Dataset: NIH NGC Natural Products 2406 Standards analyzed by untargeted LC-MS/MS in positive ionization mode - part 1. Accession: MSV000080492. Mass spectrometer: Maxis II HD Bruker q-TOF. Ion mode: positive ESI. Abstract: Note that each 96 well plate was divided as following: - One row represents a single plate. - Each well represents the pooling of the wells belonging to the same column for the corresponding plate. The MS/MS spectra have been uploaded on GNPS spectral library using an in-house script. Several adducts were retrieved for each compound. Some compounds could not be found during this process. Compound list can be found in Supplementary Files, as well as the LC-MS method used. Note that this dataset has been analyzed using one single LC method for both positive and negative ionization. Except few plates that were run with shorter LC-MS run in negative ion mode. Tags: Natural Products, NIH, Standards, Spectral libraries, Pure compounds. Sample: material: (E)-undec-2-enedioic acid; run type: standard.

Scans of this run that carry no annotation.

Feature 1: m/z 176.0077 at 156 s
peaks = [(69.9543, 511), (71.9882, 524), (76.9982, 3577), (77.9927, 471), (86.0040, 7158), (86.9911, 1077), (87.9995, 457), (95.0093, 10000), (95.9978, 1241), (97.9927, 439), (98.9947, 399), (100.9364, 455), (104.0155, 4600), (104.9994, 443), (107.9958, 428), (116.0065, 5015), (116.9815, 439), (120.9624, 634), (146.0087, 1902), (147.0061, 538), (156.9808, 314)]

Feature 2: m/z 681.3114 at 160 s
peaks = [(227.0955, 267), (235.0671, 282), (245.1046, 563), (253.0748, 1812), (271.0846, 4622), (272.0882, 468), (289.0955, 6978), (290.0997, 669), (467.1955, 10000), (468.1993, 1798)]

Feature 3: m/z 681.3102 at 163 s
peaks = [(235.0619, 500), (243.0924, 239), (253.0744, 1910), (254.0885, 229), (271.0840, 4937), (272.0870, 530), (273.0857, 353), (289.0538, 348), (289.0955, 8921), (290.0976, 723), (291.1004, 353), (467.1964, 10000), (468.1995, 1052), (469.1925, 218)]

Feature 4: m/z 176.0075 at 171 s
peaks = [(76.9971, 854), (78.0130, 381), (86.0018, 2686), (86.0522, 431), (87.9981, 276), (95.0085, 10000), (96.0069, 325), (104.0138, 4182), (105.0115, 725), (107.0003, 541), (108.0118, 356), (116.0056, 2300), (125.0114, 512), (127.0062, 316), (131.0881, 235), (134.9404, 285), (137.0024, 370), (146.0079, 312), (147.0064, 238)]

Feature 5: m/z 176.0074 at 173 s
peaks = [(76.9992, 1127), (77.9889, 445), (86.0027, 3428), (86.9939, 544), (95.0083, 10000), (96.0059, 345), (104.0143, 2178), (106.9962, 276), (108.0096, 450), (113.0237, 271), (116.0066, 2688), (116.1517, 367), (117.0033, 300), (118.0007, 748), (118.9477, 347), (146.0082, 462)]

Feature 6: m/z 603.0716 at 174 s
peaks = [(295.0204, 1133), (313.0318, 10000), (314.0353, 1017)]

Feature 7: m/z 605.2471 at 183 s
peaks = [(93.0702, 3125), (121.0607, 3242), (125.0590, 3503), (139.0740, 5249), (153.0915, 10000), (163.1098, 3142), (179.1069, 6172), (181.1186, 5581), (239.0464, 3403), (249.0344, 9351), (251.0432, 3323), (276.0159, 4062), (277.0643, 5024), (291.0436, 8638), (293.0567, 4338), (293.0986, 3892), (304.0479, 4302), (377.1186, 4399), (537.2043, 3350), (555.2175, 8384), (556.2131, 4021), (587.2474, 5430)]

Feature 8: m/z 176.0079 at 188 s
peaks = [(72.9899, 268), (76.9969, 1100), (85.8912, 299), (86.0037, 2510), (86.1053, 367), (86.9914, 1008), (87.9982, 319), (90.9829, 336), (95.0088, 10000), (96.0049, 327), (97.0041, 341), (97.9973, 398), (102.9534, 342), (104.0132, 787), (107.0033, 762), (109.9860, 272), (116.0046, 4006), (116.1523, 346), (117.9968, 311), (120.9534, 285), (125.0029, 446), (146.0070, 1558)]

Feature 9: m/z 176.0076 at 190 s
peaks = [(72.9913, 356), (76.9843, 424), (76.9983, 1234), (78.0279, 338), (86.0027, 4119), (86.9935, 1974), (88.0014, 493), (95.0084, 10000), (95.0688, 374), (96.0098, 699), (97.0026, 317), (100.9802, 312), (102.9518, 267), (104.0151, 3958), (116.0050, 3066), (116.1305, 317), (125.0141, 472), (129.0098, 410), (130.0189, 475), (137.0022, 417), (146.0018, 806), (147.0078, 685)]

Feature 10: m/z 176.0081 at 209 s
peaks = [(86.0035, 4082), (95.0090, 10000), (95.9982, 1180), (97.0059, 436), (100.9370, 497), (104.0130, 3040), (107.0031, 1080), (109.0238, 331), (113.8379, 772), (116.0050, 2472), (117.9051, 427), (118.9486, 404), (118.9899, 511), (120.0054, 1074), (125.0068, 813), (137.0030, 477), (146.0069, 418)]

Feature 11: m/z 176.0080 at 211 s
peaks = [(69.9906, 429), (76.9936, 1132), (79.0174, 236), (86.0027, 3381), (86.0683, 293), (86.1008, 264), (86.9900, 1373), (87.9992, 720), (88.9921, 290), (95.0084, 10000), (95.9990, 766), (97.0046, 323), (102.9520, 207), (104.0141, 1934), (107.9828, 361), (116.0046, 1854), (116.9948, 337), (118.9450, 500), (120.9617, 233), (125.0130, 593), (146.0103, 1329), (146.9968, 343)]

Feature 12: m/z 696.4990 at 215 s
peaks = [(93.0692, 1278), (105.0685, 2434), (107.0853, 4600), (109.1005, 5605), (123.1166, 2041), (133.1019, 3083), (135.0801, 1216), (135.1133, 2058), (147.1165, 2517), (149.1318, 4431), (159.1149, 9897), (160.1189, 1884), (161.1312, 1661), (177.1261, 9204), (205.1213, 7563), (223.1328, 10000), (607.4327, 1371), (625.4498, 3074), (626.4550, 1487), (643.4552, 5317), (661.4832, 1407), (679.4733, 1824)]
